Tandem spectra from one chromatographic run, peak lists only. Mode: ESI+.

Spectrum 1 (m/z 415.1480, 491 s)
++++ >50%: 95.0881 100.1212 119.0811 121.0622 141.0642 149.0303 158.0286 199.1499 208.1174 215.0496 223.1148 228.1354 240.2626 260.0881 277.1066 296.0939 296.1969 299.0555 300.1693 306.1169 309.0809 310.1464 310.3308 313.1495 321.2500 327.2462 335.1918 335.2302 358.2452 375.0539 375.0746 379.1107 384.0833 397.0717 398.1938 415.1516

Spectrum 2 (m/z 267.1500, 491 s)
++++ >50%: 105.0691 107.0846 121.1036 133.1022 162.1520 217.1965 250.1658 | +++ 20-50%: 81.0738 83.0530 93.0718 95.0895 109.0992 119.0845 129.0726 135.1175 135.1251 147.1158 147.1255 161.1316 165.0814 171.1112 172.1140 176.1638 177.1010 185.1209 210.1335 211.1389 222.0930 222.1378 235.0550 237.1451 238.1648 242.1735 250.0877 252.1007 | ++ 5-20%: 109.1089

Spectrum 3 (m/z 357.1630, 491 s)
++++ >50%: 163.1105 191.1079 | +++ 20-50%: 163.1170 223.1373 | ++ 5-20%: 79.0692 93.0662 135.0850 136.0900 136.1179 148.0708 149.0264 149.1033 150.0621 151.1232 163.0759 177.1274 192.1044 204.9964 205.0547 205.1346 216.1495 218.2038 219.0960 227.1069 249.0630 251.1261 266.1310 275.0940 276.1100 283.2090 297.0540 317.2086 327.1652 330.2451 340.2077 355.0782

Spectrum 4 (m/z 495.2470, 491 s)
++++ >50%: 73.0330 196.1352 207.0623 213.1171 256.0692 265.1023 331.1538 370.9698 387.2134 455.2157 457.2481 | +++ 20-50%: 109.1044 121.0705 208.1442 217.1216 231.1765 262.1165 275.1670 280.0864 292.1912 293.2787 307.1274 330.9788 343.1746 344.1295 395.2556 399.2229 401.1929 411.2009 416.3084 439.1963 447.1376 448.0920 449.3358 450.2852 453.2237

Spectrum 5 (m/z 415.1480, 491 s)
++++ >50%: 100.1194 151.0341 167.1280 | +++ 20-50%: 119.0953 134.9750 137.0824 139.0445 173.0709 182.1224 187.0495 192.1527 201.9231 210.0840 223.1417 227.1905 242.9424 266.2433 283.1354 299.0609 312.1611 316.1913 319.3751 325.2271 326.1160 329.6783 330.2195 333.2330 337.1139 349.0525 362.1465 375.2314 378.2163 380.0520 394.1863 398.2305 399.1581

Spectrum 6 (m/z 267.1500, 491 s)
++++ >50%: 135.1161 217.1942 | +++ 20-50%: 91.0541 93.0708 105.0736 119.0839 121.0983 147.1198 161.1400 163.1481 179.0932 185.1245 186.0949 196.1161 197.0713 217.2061 224.1516 226.0753 238.1566 238.1645 239.1736 250.1706 252.1315 | ++ 5-20%: 81.0679 95.0847 107.0808 107.0865 121.1109 140.0203 159.1255 161.1270 171.1002 172.0782 177.1640 210.1254 252.1205

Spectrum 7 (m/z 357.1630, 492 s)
++++ >50%: 163.1073 163.1141 | +++ 20-50%: 135.0804 149.0232 | ++ 5-20%: 90.9833 91.0519 95.0865 107.0484 107.0852 133.1112 145.0978 154.1228 163.1242 164.1132 165.0901 177.1252 177.1404 189.0517 191.0697 191.1103 192.1094 213.1298 214.0782 215.1392 223.1276 230.1272 238.1607 248.1324 251.1290 265.1464 275.1750 276.1120 286.2008 316.2185 317.1136 340.1181

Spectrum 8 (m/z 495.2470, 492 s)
++++ >50%: 495.2526 | +++ 20-50%: 98.1010 152.0572 159.0901 176.1424 189.0621 241.1997 245.1141 255.0887 289.1724 314.2394 365.1737 411.2006 440.1790 452.2867 454.2798 463.1776 | ++ 5-20%: 104.0511 129.0297 190.0860 206.0492 211.1485 213.1671 214.0644 229.0546 232.1068 254.0755 276.1377 330.7557 358.1762 414.1850 432.8845 437.2410 449.2285 455.0262 455.2622

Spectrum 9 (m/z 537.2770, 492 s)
++++ >50%: 537.2759 | +++ 20-50%: 357.2601 439.2735 439.2866 510.9250 | ++ 5-20%: 127.0794 143.1125 148.9259 158.0895 169.1806 195.0710 207.0656 229.0472 253.1184 265.1042 271.1396 290.2209 297.1582 345.2078 357.2743 379.3371 379.6580 407.1011 411.2733 420.2766 424.0698 438.1544 439.2524 440.2660 451.0665 463.3009 475.2722 479.2572 497.2270 519.2885 527.2492

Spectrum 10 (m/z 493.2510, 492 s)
++++ >50%: 395.2348 395.2528 396.2415 | +++ 20-50%: 313.2266 415.3260 457.2665 493.2439 | ++ 5-20%: 114.0902 124.0804 135.0870 149.0237 155.0946 195.1049 217.0223 259.2115 265.1230 268.1466 295.1487 296.2997 313.2445 314.2287 321.1511 324.6938 356.3014 357.2216 366.1878 383.1377 384.1966 393.2771 413.2519 431.2665 431.3072 446.2612 447.2107 448.2872 457.2906

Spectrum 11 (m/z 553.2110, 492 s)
++++ >50%: 553.2064 | +++ 20-50%: 229.0522 247.0661 281.1021 381.1514 | ++ 5-20%: 97.1067 149.0231 185.0972 208.0759 215.0626 259.1364 271.1743 271.2413 275.1483 295.1180 296.1336 352.3372 353.3239 360.2920 370.3443 371.3412 373.2341 378.6642 389.2397 417.2767 428.2882 430.1962 446.1500 453.1859 467.1944 494.2657 509.2163 510.2120 512.2203 513.1994 517.3112

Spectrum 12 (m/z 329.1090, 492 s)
++++ >50%: 163.1140 | +++ 20-50%: 106.0402 107.0874 145.1088 149.0986 164.1202 177.1250 191.1013 191.1121 197.1389 211.0876 223.1458 289.1593 | ++ 5-20%: 69.0356 71.0531 91.0569 105.0329 109.0653 121.0672 135.1140 145.1008 145.1200 169.1095 173.0972 184.0427 185.1341 219.1068 225.1281 228.2325 230.0851 232.1387 241.0720 248.1601 255.1459 271.1828 314.2849

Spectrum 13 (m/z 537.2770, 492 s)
++++ >50%: 357.2642 439.2690 | +++ 20-50%: 358.2643 440.2713 519.2920 | ++ 5-20%: 115.0113 152.1078 162.0506 181.0766 207.0435 214.1493 217.0999 233.1233 265.1201 282.1673 284.1293 341.1341 368.1971 372.7260 405.2738 411.1987 413.1190 426.2326 437.1642 457.2727 463.1917 465.1326 477.2581 478.2773 480.2050 491.3236 496.2898 497.2508 519.3105 520.2683 520.3016

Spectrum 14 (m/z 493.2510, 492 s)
++++ >50%: 395.2449 | +++ 20-50%: 396.2475 | ++ 5-20%: 135.0802 194.0979 207.0431 207.0717 229.0451 265.1070 292.2381 294.2046 313.2332 313.2538 335.1610 336.1415 346.1368 359.2686 367.2542 372.2396 375.1313 385.2653 391.2091 444.7393 450.2771 453.1610 475.3499 | + <5%: 157.0998 179.1088 180.1457 228.9361 275.1234 311.1862 368.2651 432.3623 447.2307 485.2132

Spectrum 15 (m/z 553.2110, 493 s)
++++ >50%: 207.0640 291.0847 509.2074 509.2277 517.2354 | +++ 20-50%: 82.0654 133.0952 209.0775 216.9999 229.0417 274.2709 281.0945 295.1013 305.1024 321.2119 329.1771 353.2812 366.2705 373.2196 381.1593 382.1632 407.2627 439.2122 444.3300 467.0395 467.1961 491.3031 515.2726 | ++ 5-20%: 105.0336 132.0433 237.1285 281.1974 311.1588 408.1459 468.1677 523.2421

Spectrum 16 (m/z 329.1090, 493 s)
++++ >50%: 163.1120 191.1069 | +++ 20-50%: 93.0736 135.0839 205.1252 289.1672 | ++ 5-20%: 109.1005 117.0714 119.0906 127.0280 133.1063 143.0836 145.1006 147.1178 149.0240 149.1350 155.0701 155.0808 158.0456 163.1214 171.0564 174.1036 175.0811 175.1261 188.1591 192.1145 204.0852 206.0903 221.1678 248.0552 248.0638 271.1668 289.1577 300.2465 312.1052 322.2494

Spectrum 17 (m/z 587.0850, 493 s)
++++ >50%: 149.0192 175.0686 207.0672 | +++ 20-50%: 81.0758 99.0113 150.0623 157.0493 161.1012 189.0521 208.0770 261.2215 275.2164 280.1134 296.1073 297.0399 309.1854 312.1548 355.0937 355.1070 379.1960 381.1190 421.2544 437.2425 441.2682 534.2892 539.2827 542.2792 550.3149 | ++ 5-20%: 105.0703 129.9411 149.1419 292.1405 398.2369 511.1279 527.2184 569.3655

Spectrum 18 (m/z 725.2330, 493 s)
++++ >50%: 392.2340 511.1544 511.1764 | +++ 20-50%: 87.0422 89.0618 119.0826 152.0798 189.0556 191.1228 207.0592 303.2336 305.1046 341.6656 397.1493 405.2509 432.9710 489.2745 506.7592 509.2184 514.6859 557.3036 576.2155 581.4005 609.1650 627.3264 675.8375 682.5377 685.3867 690.1552 707.3373 709.3284 716.3636 | ++ 5-20%: 631.2377 644.8934 649.0864

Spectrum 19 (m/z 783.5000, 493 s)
++++ >50%: 783.5084 | + <5%: 133.0906 178.1567 272.0967 272.1298 348.1476 417.7811 420.3078 423.2094 426.3594 437.0502 437.1787 437.2101 482.7752 487.6839 503.3255 521.2407 525.6098 585.2279 594.3563 598.2720 604.1761 619.2486 636.0154 643.1137 644.3078 652.3990 691.4902 701.4695 705.2678 714.3189 766.2948

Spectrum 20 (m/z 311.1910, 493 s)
++++ >50%: 95.0942 109.1074 113.9761 121.1041 130.9738 142.0618 148.1141 152.0835 161.0698 169.1279 172.1143 270.1792 | +++ 20-50%: 85.0700 91.0577 107.0847 130.0239 130.0624 133.0839 135.1099 136.1265 137.0548 137.0692 161.0141 163.1091 166.0755 179.0920 181.1076 188.9998 202.0710 202.1205 215.1046 234.1802 237.1487 265.2003 294.1875 295.2184

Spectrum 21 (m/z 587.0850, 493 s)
++++ >50%: 207.0687 355.0834 | +++ 20-50%: 157.0495 413.1205 | ++ 5-20%: 130.1665 133.0295 149.0177 149.0285 161.1145 173.0996 175.0364 176.0640 189.0555 229.0437 247.0995 247.1661 265.1122 279.1888 293.1072 297.0468 305.0713 326.9348 333.6543 336.1347 349.0983 356.0829 356.0962 357.1855 363.2978 453.1539 464.9455 485.2964 495.1303 541.1624 541.1793 551.3230

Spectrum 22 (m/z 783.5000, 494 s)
++++ >50%: 783.5091 | + <5%: 179.0442 215.1116 313.1035 346.0662 377.1600 411.1471 412.2023 438.2223 457.1321 491.3018 501.2721 519.2824 533.2959 536.1609 554.2357 559.2992 592.3098 592.3320 607.2104 623.3488 623.9138 624.2008 643.2219 657.3343 659.2623 666.2964 671.1752 681.1608 686.2114 688.3525 701.7582 729.7612 742.3786 748.2231 754.4141

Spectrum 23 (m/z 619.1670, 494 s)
++++ >50%: 355.0833 413.1246 471.1685 | +++ 20-50%: 149.0275 207.0674 414.1240 | ++ 5-20%: 133.0897 171.0446 189.0534 235.1525 247.0935 297.0513 308.2049 320.1673 356.0832 424.7695 453.1579 453.1749 472.1788 | + <5%: 265.1137 300.3578 339.1000

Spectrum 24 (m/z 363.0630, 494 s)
++++ >50%: 139.0756 | +++ 20-50%: 104.9994 105.0055 | ++ 5-20%: 59.0114 77.0004 93.0630 111.0457 121.0336 135.1298 137.0988 138.0626 138.0757 149.0300 199.1118 201.8972 205.1338 216.1493 221.0786 223.2315 239.8513 272.1640 273.1527 277.0458 281.1491 290.0798 292.2284 306.2827 317.0439 318.1660 319.2745 322.1743 323.1689 323.2089 340.0856 345.2552 346.1205

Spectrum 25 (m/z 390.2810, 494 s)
++++ >50%: 209.1296 | ++ 5-20%: 210.1325 226.1574 308.2345

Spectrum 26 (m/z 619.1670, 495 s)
++++ >50%: 355.0822 413.1249 | +++ 20-50%: 149.0238 207.0674 414.1249 471.1656 | ++ 5-20%: 207.0808 247.0934 265.1172 297.0443 356.0804 395.1187 414.1399 447.7509 471.1820 472.1718 | + <5%: 177.0980 417.2297 472.2460 537.1306

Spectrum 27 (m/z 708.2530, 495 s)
++++ >50%: 708.2634 | ++ 5-20%: 609.1633 | + <5%: 149.0181 178.1256 207.0656 228.1723 229.0642 256.2088 265.1124 275.1287 295.2429 312.1375 321.0868 338.0912 342.2187 376.7558 413.1324 415.2391 430.2191 453.0964 485.2429 503.9514 511.1434 516.1312 537.1846 560.0997 560.9767 585.1367 607.2400 608.3056 610.1448 610.1743 663.1799 663.3439 691.3366 692.5207

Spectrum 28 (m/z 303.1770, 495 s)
++++ >50%: 176.0590 | +++ 20-50%: 91.0537 189.0658 | ++ 5-20%: 203.0844 212.2376 231.1150 | + <5%: 150.0555 189.0783 190.0749 190.0827 217.0970 245.1252

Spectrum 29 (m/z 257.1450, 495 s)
++++ >50%: 137.1343 165.1287 | +++ 20-50%: 95.0870 109.1049 119.0900 147.1180 | ++ 5-20%: 67.0517 79.0527 81.0724 82.0753 93.0709 96.0918 105.0336 105.0391 105.0687 107.0905 117.0719 120.0892 121.1013 123.0790 124.0897 137.0999 138.1317 138.1422 155.0951 159.0800 160.0614 169.1098 174.0901 175.0794 175.0925 177.0520 181.1084 183.1122 185.1197 193.1252

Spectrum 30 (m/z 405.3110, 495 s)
++++ >50%: 191.1058 251.1264 | +++ 20-50%: 163.1113 191.1169 223.1366 265.1466 283.1554 | ++ 5-20%: 147.1240 163.1191 169.0973 195.1340 203.1308 205.1240 219.1020 223.0419 223.1252 241.1871 255.1597 265.1634 281.1107 297.1857 303.2397 321.2053 323.2705 385.2294 | + <5%: 101.0225 135.1255 236.1430 279.1909 300.0661 323.2868 334.1742 342.2689 343.2138 387.3209

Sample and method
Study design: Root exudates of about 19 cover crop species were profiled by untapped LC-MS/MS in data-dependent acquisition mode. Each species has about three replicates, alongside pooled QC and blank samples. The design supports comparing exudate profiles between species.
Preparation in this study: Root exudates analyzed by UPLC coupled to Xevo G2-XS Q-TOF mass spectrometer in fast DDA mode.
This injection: run type: pooled QC
Title: CoverCrop RootExudates LCMS/MS DDA
Accession: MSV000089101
